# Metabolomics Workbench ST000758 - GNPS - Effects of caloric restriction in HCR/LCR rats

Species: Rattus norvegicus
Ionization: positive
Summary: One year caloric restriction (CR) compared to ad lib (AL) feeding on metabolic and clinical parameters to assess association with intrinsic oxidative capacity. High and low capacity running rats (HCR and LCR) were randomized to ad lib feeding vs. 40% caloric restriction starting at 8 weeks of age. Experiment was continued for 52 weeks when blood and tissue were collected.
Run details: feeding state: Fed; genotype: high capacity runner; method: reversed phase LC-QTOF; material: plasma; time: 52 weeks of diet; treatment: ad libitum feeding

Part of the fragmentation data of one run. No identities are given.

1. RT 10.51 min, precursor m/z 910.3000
mz           int
=========================
910.3026     1000
606.8466     149
607.8550     148
608.8593     138
605.8408     137
609.8682     118
610.8717     85
603.5334     69
601.5173     64
611.8785     54
599.5048     49
612.8817     30
577.5088     22
605.5477     19
627.5446     17
613.8881     17
627.5254     15
900.7965     14
883.7865     12
604.8329     11
575.5110     9
883.7509     8
865.7618     6
907.3652     6
577.5411     5
575.4925     5
263.2384     5

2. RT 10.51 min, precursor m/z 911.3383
mz           int
=========================
607.8531     1000
608.8604     902
606.8470     843
609.8666     681
610.8749     548
611.8816     349
612.8854     233
613.8920     87
605.8398     74

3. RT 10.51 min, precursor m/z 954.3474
mz           int
=========================
954.3500     1000
918.8660     419
656.5683     176
937.8842     130
919.8264     124
936.7946     113
606.8472     107
654.5691     104
607.8548     100
608.8754     87
936.8464     85
936.8984     74
936.8630     72
607.5521     55
650.6467     55
602.5255     55
632.6589     51
655.5534     47
610.8737     46
653.5325     43
264.2693     42
59.0627      38
630.5465     37
615.6445     37
632.6272     36
369.3504     36
937.7927     34
918.7908     34

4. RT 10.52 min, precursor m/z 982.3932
mz           int
=========================
982.3941     1000
88.1137      110
923.2925     47
965.7357     44
602.5209     26
604.5345     19
965.7556     12
369.3504     12
89.1175      9
100.1119     8
291.2436     8
601.5089     8

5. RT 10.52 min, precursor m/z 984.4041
mz           int
=========================
984.4053     1000
88.1135      121
102.1281     72
949.8494     7
967.7902     6
967.8301     6

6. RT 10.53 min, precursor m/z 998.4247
mz           int
=========================
998.4193     1000
102.1293     186
88.1133      81
116.1427     38
613.9018     23
369.3550     20
103.1345     13
694.6756     10
995.2438     6
981.7145     6

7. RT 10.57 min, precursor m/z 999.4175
mz           int
=========================
999.4279     1000
905.7563     647
905.7888     253
102.1290     223
88.1129      158
881.7496     77
369.3490     74
939.6780     59
856.7628     38
606.5557     32

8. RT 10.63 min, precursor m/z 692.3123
mz           int
=========================
370.3561     1000
371.3596     552
369.3525     486

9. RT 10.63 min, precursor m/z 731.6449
mz           int
=========================
731.6457     1000
59.0635      294
714.5264     99
385.3741     91
384.3843     54

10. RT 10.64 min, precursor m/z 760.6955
mz           int
=========================
760.6982     1000
88.1134      705
184.0746     561
88.0754      94
185.0765     29
116.1446     23

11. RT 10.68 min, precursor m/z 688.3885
mz           int
=========================
369.3533     1000
370.3616     89
305.2750     49
671.5864     36

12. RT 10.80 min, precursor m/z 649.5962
mz           int
=========================
649.5914     1000
369.3527     188
361.3101     109
373.3107     57
562.3944     32
81.0716      22
441.3767     13
355.3345     11
347.2842     11
631.5899     9
387.3237     9
179.1826     9
301.2844     9
427.3612     9
401.3450     8
258.2784     8
147.1155     8
243.2099     8
135.1191     8
151.1471     8
327.3060     8
245.2317     7
333.2779     7
257.2215     7
632.3628     6
205.1984     6
189.1626     6
88.1114      6

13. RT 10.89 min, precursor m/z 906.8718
mz           int
=========================
607.5577     1000
605.5421     963
606.5510     757
604.5364     670
633.5748     414
577.5146     409
603.5309     258
609.5700     256
608.5662     241
632.5656     161
579.5233     108
578.5189     99
576.5026     86
889.8081     67
631.5621     54
575.5047     34

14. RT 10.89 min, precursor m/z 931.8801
mz           int
=========================
632.5673     1000
634.5830     721
604.5360     591
631.5637     475
630.5505     355
602.5206     340
603.5307     322
633.5795     312
914.8197     231
658.5803     226
601.5167     186
629.5472     170
576.5060     152
575.5002     109
606.5516     95
657.5794     81
605.5468     40
928.8506     40
578.5234     37
896.8104     31

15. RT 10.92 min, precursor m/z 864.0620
mz           int
=========================
564.5451     1000
563.5362     570
846.7964     308
604.5391     184
590.5528     155
566.5621     149
562.5210     127
589.5623     88
564.5898     74
577.5120     64
565.5577     62
828.8502     50
578.5254     41
563.5066     41
603.5406     34
576.5107     33

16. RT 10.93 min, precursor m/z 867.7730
mz           int
=========================
580.5358     1000
579.5318     771
582.3019     86
582.1144     77
581.5396     63
865.0333     57
581.9088     52
582.4832     51
578.6788     50
253.2529     49
581.9474     35

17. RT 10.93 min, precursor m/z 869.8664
mz           int
=========================
581.5397     1000
582.5421     853
580.5364     642
579.5335     169

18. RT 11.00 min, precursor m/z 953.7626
mz           int
=========================
871.7695     1000
102.1283     673
103.1318     224
936.7260     153
846.5379     133
88.1136      119
936.6846     113
950.8239     104
864.5561     95
906.6403     89
935.7716     59
867.7951     52
936.5136     45
906.6649     44
601.5049     43
865.6365     43
89.1158      43
909.6159     36
60.0838      35
876.5911     35
640.3146     34
103.0837     31
669.4715     30

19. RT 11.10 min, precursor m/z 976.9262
mz           int
=========================
976.9183     1000
88.1131      116
941.9694     10
673.6074     7
352.3505     6

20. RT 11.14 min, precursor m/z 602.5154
mz           int
=========================
602.5194     1000
88.1133      521
439.4640     92

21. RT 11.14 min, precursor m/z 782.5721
mz           int
=========================
782.5660     1000
184.0714     191
723.4832     25
508.5107     21
765.7464     21
523.4780     17
780.0422     16
765.7835     16
507.5102     13
599.5189     9

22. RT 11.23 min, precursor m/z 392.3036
mz           int
=========================
149.0230     1000
150.0273     489
167.0336     190
168.0375     79
279.1588     46
71.0866      44
280.1631     44
121.0311     32

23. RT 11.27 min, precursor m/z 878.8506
mz           int
=========================
878.8422     1000
579.5706     696
577.5540     431
605.5635     403
861.8331     143
591.5698     107
579.5297     105
619.5994     57
578.5274     51
843.8718     41
551.5302     34
604.5410     28
551.5632     21

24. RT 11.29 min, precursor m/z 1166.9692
mz           int
=========================
429.3728     1000
1166.9713    278
445.3661     239
1149.9431    193
1131.9441    74
369.3528     41

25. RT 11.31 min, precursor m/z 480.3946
mz           int
=========================
88.1126      1000
480.3917     892
89.1166      370
463.3757     85
297.0822     57
427.3584     54
90.1178      48
102.1248     47
403.3674     40
288.1222     34

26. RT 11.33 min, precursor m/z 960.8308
mz           int
=========================
661.6120     1000
687.6287     737
663.6295     491
577.5198     464
603.5340     376
575.5037     367
659.5959     199
689.6410     84
943.8702     71
605.5501     65
631.5645     48
633.5844     43
549.4842     42

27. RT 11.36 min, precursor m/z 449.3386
mz           int
=========================
449.3376     1000
59.0623      674
102.1299     64

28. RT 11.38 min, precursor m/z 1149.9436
mz           int
=========================
1149.9292    1000
429.3717     222
981.8107     112
980.8084     44
703.5552     39
991.8687     36
632.4755     34
702.5477     32
704.5679     29
705.5620     28
468.3643     24
469.3595     22
631.4655     21
633.4752     18
701.5510     15
1063.8197    12
991.8350     10
445.3675     9
781.5953     9
686.5438     8
454.3400     8
687.5535     8
965.8220     7
685.5615     7

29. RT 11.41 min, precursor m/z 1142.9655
mz           int
=========================
429.3723     1000
445.3672     172
1142.9694    159
1125.9371    142

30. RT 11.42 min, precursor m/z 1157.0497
mz           int
=========================
1157.0365    1000
859.7800     162
575.5019     131
603.5318     125
857.7542     112
883.7755     108
855.7419     103
1140.0150    52
577.5076     41
429.3657     31
601.5310     18
1139.9720    17
445.3621     16
579.5325     14
855.7819     13
1139.9288    11
1121.8450    9
605.5419     8
370.3483     8
988.8134     7
601.5076     7
369.3447     5
727.5471     5

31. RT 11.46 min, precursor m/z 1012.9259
mz           int
=========================
1012.9213    1000
715.6543     313
599.4987     163
995.8948     99
713.6417     81
601.5161     58
717.6733     35
977.8799     13
627.5292     10

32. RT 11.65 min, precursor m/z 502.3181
mz           int
=========================
502.3149     1000
88.1134      445
369.3553     58
393.0529     30
485.3454     25
231.0740     23
467.3982     16
359.2186     14

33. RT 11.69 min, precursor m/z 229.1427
mz           int
=========================
229.1400     1000
211.1372     400
211.0988     120
127.9579     117
111.0461     87
167.1192     80
143.0934     74
103.1311     63
101.0591     62
169.0780     54
55.0617      51
57.0769      47
145.9625     25

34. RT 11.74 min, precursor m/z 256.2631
mz           int
=========================
256.2659     1000
163.0753     845
105.0331     406
239.1319     340
239.1477     327
117.0919     104
195.9529     91
154.9740     71
113.9528     52
59.0503      48
177.1106     45
88.1141      40
133.0844     39
77.0417      37
196.0285     36
89.0612      35
131.9635     33
87.0416      32
154.9641     32

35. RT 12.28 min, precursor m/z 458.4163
mz           int
=========================
88.1139      1000
398.2986     325
441.3976     294
441.2681     212
441.3088     200
315.1795     149
441.3333     141
102.1295     102
180.9790     60
424.2430     46
423.3772     46
286.1581     38
89.0633      32

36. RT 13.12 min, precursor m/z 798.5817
mz           int
=========================
391.2834     1000
149.0230     187
798.5862     179
279.1573     80
167.0335     60
261.1484     37

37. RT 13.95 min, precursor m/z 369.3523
mz           int
=========================
369.3509     1000
266.9792     511
164.9541     120
161.1337     86
147.1168     62
182.9654     55
327.0779     49
135.1182     41
215.1779     32
309.1725     32
95.0846      30
192.9585     29
311.1267     28
189.1655     27
189.0150     27
175.1489     27
351.2080     24
123.1179     24
219.2202     23
259.2411     23
243.2100     22
220.9715     21
178.9579     21
88.1165      21
207.0314     21
109.1004     20
119.0844     20
221.0116     19

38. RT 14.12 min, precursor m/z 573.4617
mz           int
=========================
573.4667     1000
59.0628      240
513.1788     91
513.2210     87
538.4896     45
183.1949     43
182.1901     39
415.2758     36
88.1123      26
469.1318     21
415.2576     20
413.2697     20
556.3387     15
59.0841      7

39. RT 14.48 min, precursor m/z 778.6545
mz           int
=========================
743.6186     1000
778.6557     724
761.6331     258
491.3392     193
473.3287     147
221.0466     105
237.0413     87
479.3085     50
731.5797     47
725.6113     43
461.2918     42
209.0117     37
760.6424     37
253.0363     32

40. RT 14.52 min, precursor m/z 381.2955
mz           int
=========================
381.2982     1000
260.9562     149
102.1288     111
88.1131      84
364.3133     56
280.0969     55
278.9655     50
103.1318     50
172.9435     48
320.9495     39
321.2074     33
279.0943     18
320.9906     16
363.3229     14
321.0658     13
321.0911     13
200.9724     13
256.9430     12
251.0515     12
234.9871     11
292.1997     9
278.9140     9
260.9230     9
218.9474     8
216.9472     8
323.1283     7
321.0109     7
261.0382     6

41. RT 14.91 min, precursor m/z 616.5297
mz           int
=========================
102.1287     1000
557.1602     584
581.3800     329
599.3813     292
565.3381     183
599.4308     125
497.3770     114
88.1131      88
581.5441     82
530.2526     79
414.2697     69

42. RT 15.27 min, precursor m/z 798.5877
mz           int
=========================
391.2841     1000
149.0237     199
798.5837     171
279.1595     84
167.0339     57
261.1483     36

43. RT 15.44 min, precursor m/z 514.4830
mz           int
=========================
88.1133      1000
514.4815     957
102.1297     57
100.1158     51

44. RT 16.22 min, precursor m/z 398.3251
mz           int
=========================
88.1137      1000
102.1280     582
357.1482     521
149.0215     520
381.2467     514
338.9671     346
381.3712     245
150.0259     215
363.2170     191
173.0425     148
380.3050     147
277.9484     125
381.2152     98
363.3283     96
338.0599     92
105.0274     77
357.2112     47
256.9600     40
217.9524     37
191.0315     35

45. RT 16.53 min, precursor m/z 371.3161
mz           int
=========================
268.9774     1000
371.3214     621
166.9524     246
268.2624     189
129.0530     176
194.9578     133
59.0626      116
354.3424     102
266.9796     97
354.3716     91
311.1257     86
184.9618     64
88.1135      59
111.0442     53
164.9536     46
102.1284     38
101.0616     38
355.0679     34

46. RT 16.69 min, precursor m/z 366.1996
mz           int
=========================
279.0930     1000
88.1131      551
366.1997     189
201.0469     145
349.2929     72
331.2572     32

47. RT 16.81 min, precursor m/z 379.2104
mz           int
=========================
214.9536     1000
258.9649     545
149.0225     374
232.9619     222
379.2070     220
256.9630     207
256.9978     181
275.0105     167
276.9807     161
318.9898     159
172.9429     101
258.9875     91
196.9488     91
336.9957     59
319.1245     58
312.0267     57
257.9650     52
274.9664     47
300.8839     42
300.8977     42
292.9527     41
102.1282     41
88.1134      38
98.9765      32
154.9322     30

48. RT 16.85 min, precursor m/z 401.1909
mz           int
=========================
401.1940     1000
88.1133      124
383.3330     83
341.0963     65
289.0667     61
340.9728     60
296.9561     49
365.3223     34
280.9340     31
89.1166      28
59.0635      24
214.9522     19
159.1194     18
229.1570     16
298.9454     16
384.2914     12
298.9964     11
258.9675     10
227.0580     9
95.0869      9
175.1187     6
340.9415     6
81.0727      6
314.9610     5

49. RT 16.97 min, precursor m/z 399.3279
mz           int
=========================
399.3241     1000
338.9673     518
256.9632     243
381.3153     220
356.9806     85
274.9720     68
299.1589     66
339.1602     60
173.0988     47
279.0587     37
199.0732     36
382.3620     33
353.3143     29
234.8994     26
363.3004     26
296.2943     23
180.9770     23
98.9744      22
88.1130      22

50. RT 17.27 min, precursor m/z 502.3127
mz           int
=========================
502.3150     1000
88.1135      419
485.3460     95
414.9224     66
467.4227     37
441.9366     27
397.9523     26
467.3953     19
102.1283     17

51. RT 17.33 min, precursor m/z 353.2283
mz           int
=========================
353.2305     1000
232.9185     61
293.0002     23
293.0292     23
256.9659     19
178.9978     18
98.9770      17
150.0290     15
221.0455     15
250.9268     13
262.0949     11
336.2987     9
162.9987     9
280.0960     8
128.9576     8
149.0225     6
274.9318     6
